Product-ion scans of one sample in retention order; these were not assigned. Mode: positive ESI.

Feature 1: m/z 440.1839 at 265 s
mass,relative abundance
440.187,1.00
431.183,0.24
431.686,0.19
311.028,0.16
349.010,0.11
251.008,0.10
207.017,0.09
107.085,0.09
306.994,0.09
103.076,0.08
367.014,0.07
410.028,0.06
389.316,0.06
231.141,0.06

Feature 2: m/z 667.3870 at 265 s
mass,relative abundance
667.382,1.00
245.180,0.11
551.274,0.10
523.273,0.08
627.900,0.08
540.351,0.07
483.915,0.07
235.166,0.07
456.885,0.07
646.370,0.07
486.806,0.07
482.584,0.06
107.070,0.06
416.860,0.06

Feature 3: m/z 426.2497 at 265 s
mass,relative abundance
426.248,1.00
325.040,0.22
103.076,0.21
183.077,0.20
134.097,0.18
317.026,0.17
319.158,0.17
409.873,0.17
133.090,0.16
417.212,0.16
363.868,0.16
330.888,0.16
160.072,0.15
234.072,0.14

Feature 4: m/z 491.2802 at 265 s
mass,relative abundance
491.277,1.00
489.261,0.45
102.069,0.33
489.765,0.28
489.293,0.25
211.991,0.25
251.093,0.24
317.216,0.22
231.138,0.21
380.938,0.20
425.861,0.19
483.158,0.19
149.090,0.19
332.999,0.19

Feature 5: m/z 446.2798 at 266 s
mass,relative abundance
171.137,1.00
213.112,0.65
103.074,0.52
182.096,0.46
375.201,0.43
177.105,0.42
351.872,0.40
130.088,0.38
324.817,0.38
147.103,0.38
191.127,0.37
428.844,0.37
209.087,0.36
251.943,0.36

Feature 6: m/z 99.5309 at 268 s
mass,relative abundance
79.019,1.00
97.030,0.74
88.026,0.59

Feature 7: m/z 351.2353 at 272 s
mass,relative abundance
171.138,1.00
172.142,0.21
349.181,0.11
304.241,0.10
317.213,0.09
302.203,0.09
349.214,0.08
331.905,0.08
124.113,0.08
322.898,0.07
326.889,0.07
337.111,0.07
216.060,0.07
333.305,0.06

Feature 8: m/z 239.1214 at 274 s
mass,relative abundance
239.123,1.00
176.069,0.36
219.054,0.09
217.114,0.06
171.136,0.05
154.055,0.05
175.068,0.04
133.084,0.04
89.058,0.03
167.069,0.03
175.028,0.03
179.030,0.03
100.993,0.03
194.046,0.03

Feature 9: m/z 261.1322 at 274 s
mass,relative abundance
261.135,1.00
171.137,0.26
198.082,0.17
198.180,0.04
163.025,0.04
189.050,0.03
207.049,0.03
176.071,0.03
154.056,0.03
237.064,0.03
226.892,0.03
99.981,0.03
199.081,0.03
253.134,0.03

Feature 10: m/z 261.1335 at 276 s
mass,relative abundance
261.133,1.00
198.084,0.28
171.137,0.22
145.016,0.04
219.054,0.04
207.054,0.04
198.186,0.04
189.075,0.03
156.050,0.03
237.061,0.02
181.043,0.02
189.042,0.02
199.073,0.02
252.084,0.02

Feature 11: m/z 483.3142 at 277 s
mass,relative abundance
171.138,1.00
483.316,0.15
172.141,0.11
133.085,0.04
145.086,0.02

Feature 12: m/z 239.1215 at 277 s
mass,relative abundance
239.121,1.00
176.070,0.43
171.137,0.15
219.053,0.07
172.141,0.06
145.018,0.05
237.063,0.04
175.025,0.04
201.182,0.04
207.046,0.03
189.046,0.03
177.074,0.03
183.030,0.03
195.123,0.02

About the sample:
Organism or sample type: Homo sapiens
MS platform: maXis
Run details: clinical group: healthy; method: C18 reverse phase, ESI positive, maXis; material: facial skin swab; extract: ethanol-water 1:1
Project: Shiseido skin samples
Keywords: skin, beauty products
